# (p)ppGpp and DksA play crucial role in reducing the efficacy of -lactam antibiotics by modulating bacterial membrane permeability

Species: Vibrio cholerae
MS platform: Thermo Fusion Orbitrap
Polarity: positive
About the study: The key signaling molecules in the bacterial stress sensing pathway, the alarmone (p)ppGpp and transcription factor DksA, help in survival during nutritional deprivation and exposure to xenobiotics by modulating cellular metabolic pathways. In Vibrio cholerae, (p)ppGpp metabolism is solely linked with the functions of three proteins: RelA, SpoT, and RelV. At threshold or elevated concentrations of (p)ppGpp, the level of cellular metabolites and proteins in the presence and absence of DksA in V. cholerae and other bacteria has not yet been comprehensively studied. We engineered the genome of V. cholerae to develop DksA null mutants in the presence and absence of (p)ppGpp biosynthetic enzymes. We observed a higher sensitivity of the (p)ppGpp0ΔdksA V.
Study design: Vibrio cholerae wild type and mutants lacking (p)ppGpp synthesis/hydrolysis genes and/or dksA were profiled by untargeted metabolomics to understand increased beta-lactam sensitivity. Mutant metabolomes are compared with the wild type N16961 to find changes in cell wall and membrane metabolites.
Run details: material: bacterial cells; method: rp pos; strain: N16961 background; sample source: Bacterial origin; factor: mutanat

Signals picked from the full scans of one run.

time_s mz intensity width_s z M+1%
65 162.974 2.1e4 11 - -
65 178.946 9.2e3 9 - -
65 468.030 8.4e3 18 - -
65 194.990 6.7e3 7 - -
65 375.102 6.4e3 21 - -
65 266.087 6.2e3 18 - -
65 118.069 5.6e3 30 - -
65 161.096 5.2e3 51 - -
65 228.084 4.5e3 12 - -
65 235.246 4.0e3 14 - -
65 203.107 3.7e3 19 - -
66 392.337 9.1e3 7 - -
66 267.059 9.1e3 11 - -
66 468.020 7.6e3 11 - -
66 532.039 7.4e3 9 - -
66 432.023 7.1e3 16 - -
66 739.098 5.4e3 14 - -
66 113.023 5.0e3 28 - -
66 313.214 4.4e3 76 - -
66 179.106 4.2e3 18 - -
68 130.086 1.5e4 11 - -
68 308.064 1.3e4 12 - -
68 175.108 1.3e4 7 - -
68 907.142 9.5e3 11 - -
68 991.335 7.6e3 7 - -
68 91.039 6.7e3 190 - -
68 115.039 6.3e3 37 - -
68 206.102 5.7e3 57 - -
68 749.053 4.4e3 12 - -
68 594.158 3.4e3 35 - -
68 256.160 3.2e3 7 - -
70 217.130 2.7e4 14 - -
70 153.054 2.5e4 7 - -
70 287.111 2.3e4 7 - -
70 521.102 1.7e4 7 - -
70 146.092 1.6e4 11 - -
70 418.034 1.2e4 18 - -
70 259.092 1.1e4 9 - -
70 446.987 9.7e3 16 - -
70 349.055 6.6e3 23 - -
70 245.077 6.4e3 9 - -
70 192.159 6.0e3 11 - -
70 326.085 5.9e3 7 - -
70 449.121 5.2e3 16 - -
70 408.050 4.2e3 12 - -
70 181.029 4.1e3 12 - -
70 775.100 4.1e3 12 - -
70 81.045 3.1e3 9 - -
72 441.111 1.3e4 18 - -
72 733.111 8.5e3 12 - -
72 369.352 5.6e3 37 - -
72 437.966 5.3e3 16 - -
72 360.050 4.5e3 12 - -
72 175.036 4.4e3 9 - -
73 217.082 1.7e4 12 - -
73 205.071 1.6e4 9 - -
73 240.108 1.4e4 9 - -
73 504.062 1.1e4 9 - -
73 84.081 5.7e3 34 - -
73 285.243 4.2e3 101 - -
73 348.152 3.0e3 12 - -
75 320.316 2.3e4 23 1 22
75 141.959 1.7e4 218 - -
75 306.300 1.5e4 21 - -
75 187.060 1.1e4 9 - -
75 172.977 8.7e3 32 - -
75 374.103 7.3e3 32 - -
75 386.026 7.2e3 16 - -
75 164.985 5.2e3 23 - -
75 143.997 5.1e3 21 - -
75 153.034 4.1e3 23 - -
77 261.037 2.2e4 9 - -
77 717.116 2.0e4 18 - -
77 198.037 1.3e4 18 - -
77 392.034 1.2e4 21 - -
77 174.991 9.3e3 7 - -
77 193.029 6.4e3 11 - -
77 332.280 6.2e3 147 - -
77 139.139 3.0e3 32 - -
79 330.073 2.5e4 12 - -
79 251.070 1.8e4 11 - -
79 176.055 1.1e4 11 - -
79 203.139 7.0e3 14 - -
79 464.131 5.0e3 60 - -
81 286.090 2.2e4 11 - -
81 276.108 7.6e3 14 - -
81 271.090 7.0e3 14 - -
81 172.040 5.7e3 7 - -
81 193.122 4.3e3 60 - -
81 227.164 3.3e3 12 - -
81 229.180 3.2e3 12 - -
82 680.110 2.2e4 14 1 24
82 168.066 2.0e4 12 - -
82 104.053 1.5e4 7 - -
82 119.086 1.3e4 184 - -
82 148.043 1.1e4 9 - -
82 384.274 6.7e3 7 - -
82 96.045 5.8e3 12 - -
82 158.081 3.5e3 23 - -
84 145.134 1.6e4 12 - -
